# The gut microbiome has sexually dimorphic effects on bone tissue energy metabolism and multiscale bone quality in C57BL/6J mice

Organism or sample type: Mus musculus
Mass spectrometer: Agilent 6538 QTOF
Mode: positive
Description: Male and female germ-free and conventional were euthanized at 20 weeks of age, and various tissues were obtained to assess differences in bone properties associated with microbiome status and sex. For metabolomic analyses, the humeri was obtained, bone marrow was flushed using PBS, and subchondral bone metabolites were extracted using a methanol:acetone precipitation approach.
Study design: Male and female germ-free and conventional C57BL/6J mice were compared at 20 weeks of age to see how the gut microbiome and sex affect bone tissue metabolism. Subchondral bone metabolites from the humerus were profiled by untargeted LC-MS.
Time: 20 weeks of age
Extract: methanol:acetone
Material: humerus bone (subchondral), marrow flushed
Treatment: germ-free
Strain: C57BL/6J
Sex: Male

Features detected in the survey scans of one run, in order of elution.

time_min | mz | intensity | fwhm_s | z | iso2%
12.29 | 124.222 | 7.2e2 | 11 | - | -
12.31 | 126.961 | 2.4e3 | 14 | - | -
12.33 | 213.881 | 1.1e3 | 5 | - | -
12.33 | 318.871 | 8.3e2 | 15 | - | -
12.36 | 108.957 | 3.9e3 | 61 | - | -
12.36 | 158.959 | 1.3e3 | 75 | - | -
12.36 | 222.895 | 1.1e3 | 15 | - | -
12.36 | 124.175 | 6.4e2 | 10 | - | -
12.38 | 200.852 | 1.6e3 | 16 | - | -
12.38 | 301.134 | 1.4e3 | 16 | - | -
12.38 | 267.113 | 1.0e3 | 15 | - | -
12.40 | 142.945 | 1.8e3 | 56 | - | -
12.40 | 121.086 | 1.4e3 | 41 | - | -
12.40 | 158.972 | 1.3e3 | 8 | - | -
12.40 | 226.152 | 1.1e3 | 29 | - | -
12.40 | 109.099 | 9.9e2 | 10 | - | -
12.43 | 201.883 | 2.1e3 | 59 | - | -
12.43 | 131.999 | 1.7e3 | 30 | - | -
12.43 | 245.095 | 1.5e3 | 129 | - | -
12.43 | 123.054 | 1.4e3 | 33 | - | -
12.43 | 132.099 | 1.1e3 | 11 | - | -
12.45 | 215.119 | 1.6e3 | 89 | - | -
12.45 | 124.163 | 9.4e2 | 44 | - | -
12.47 | 113.939 | 1.0e3 | 12 | - | -
12.49 | 108.961 | 2.6e3 | 12 | - | -
12.49 | 319.219 | 9.1e2 | 16 | - | -
12.52 | 123.966 | 2.9e3 | 14 | - | -
12.54 | 111.940 | 1.9e3 | 15 | - | -
12.54 | 116.106 | 1.4e3 | 15 | - | -
12.54 | 213.886 | 1.2e3 | 11 | - | -
12.56 | 241.877 | 1.2e3 | 26 | - | -
12.56 | 193.928 | 9.2e2 | 10 | - | -
12.58 | 166.133 | 1.5e3 | 16 | - | -
12.58 | 124.986 | 1.2e3 | 11 | - | -
12.61 | 265.881 | 8.0e2 | 10 | - | -
12.63 | 139.104 | 1.6e3 | 23 | - | -
12.65 | 267.113 | 1.3e3 | 27 | - | -
12.65 | 318.871 | 1.1e3 | 18 | - | -
12.65 | 1521.956 | 9.4e2 | 45 | - | -
12.68 | 108.080 | 2.6e3 | 12 | - | -
12.68 | 102.053 | 1.3e3 | 50 | - | -
12.72 | 111.943 | 2.0e3 | 19 | - | -
12.72 | 425.210 | 1.2e3 | 10 | - | -
12.74 | 131.999 | 2.7e3 | 14 | - | -
12.74 | 108.077 | 2.4e3 | 10 | - | -
12.74 | 193.923 | 1.4e3 | 16 | - | -
12.74 | 147.028 | 9.1e2 | 11 | - | -
12.77 | 100.928 | 1.9e3 | 40 | - | -
12.77 | 133.924 | 1.8e3 | 155 | - | -
12.77 | 126.961 | 1.8e3 | 15 | - | -
12.77 | 100.939 | 1.4e3 | 8 | - | -
12.77 | 437.190 | 1.4e3 | 26 | - | -
12.79 | 161.977 | 1.7e3 | 26 | - | -
12.79 | 140.919 | 1.3e3 | 20 | - | -
12.79 | 193.972 | 1.2e3 | 26 | - | -
12.81 | 220.880 | 1.6e3 | 48 | - | -
12.81 | 166.128 | 1.2e3 | 7 | - | -
12.81 | 240.839 | 1.1e3 | 14 | - | -
12.86 | 217.103 | 4.5e3 | 128 | - | -
12.86 | 132.003 | 2.8e3 | 8 | - | -
12.86 | 126.965 | 1.8e3 | 18 | - | -
12.86 | 141.933 | 1.1e3 | 12 | - | -
12.88 | 126.124 | 1.8e3 | 53 | - | -
12.88 | 134.093 | 1.7e3 | 22 | - | -
12.88 | 158.972 | 1.4e3 | 33 | - | -
12.90 | 100.956 | 6.4e3 | 15 | - | -
12.90 | 132.099 | 1.3e3 | 18 | - | -
12.90 | 226.901 | 9.5e2 | 19 | - | -
12.93 | 120.968 | 2.9e3 | 61 | - | -
12.93 | 139.104 | 1.4e3 | 20 | - | -
12.93 | 134.887 | 1.3e3 | 11 | - | -
12.93 | 126.062 | 8.2e2 | 19 | - | -
12.95 | 111.940 | 1.7e3 | 7 | - | -
12.95 | 437.183 | 9.0e2 | 10 | - | -
12.97 | 166.133 | 1.8e3 | 10 | - | -
12.97 | 193.928 | 1.6e3 | 19 | - | -
12.97 | 244.915 | 1.2e3 | 11 | - | -
12.97 | 297.164 | 1.1e3 | 25 | - | -
12.97 | 126.089 | 8.8e2 | 14 | - | -
12.99 | 105.940 | 1.6e3 | 15 | - | -
12.99 | 172.089 | 1.0e3 | 11 | - | -
13.02 | 126.997 | 1.1e3 | 15 | - | -
13.02 | 128.948 | 1.1e3 | 14 | - | -
13.04 | 108.961 | 2.1e3 | 10 | - | -
13.04 | 141.957 | 2.0e3 | 11 | - | -
13.04 | 136.996 | 1.2e3 | 14 | - | -
13.04 | 1243.956 | 1.1e3 | 15 | - | -
13.04 | 295.188 | 1.0e3 | 11 | - | -
13.04 | 139.002 | 9.5e2 | 14 | - | -
13.06 | 126.957 | 1.9e3 | 11 | - | -
13.06 | 244.910 | 1.4e3 | 7 | - | -
13.06 | 146.077 | 9.1e2 | 16 | - | -
13.08 | 243.936 | 1.6e3 | 60 | - | -
13.08 | 110.974 | 1.1e3 | 7 | - | -
13.11 | 134.891 | 1.7e3 | 76 | - | -
13.13 | 124.163 | 7.6e2 | 8 | - | -
13.15 | 217.097 | 3.5e3 | 26 | - | -
13.15 | 100.928 | 1.9e3 | 31 | - | -
13.15 | 215.119 | 1.6e3 | 41 | - | -
13.15 | 121.086 | 1.1e3 | 15 | - | -
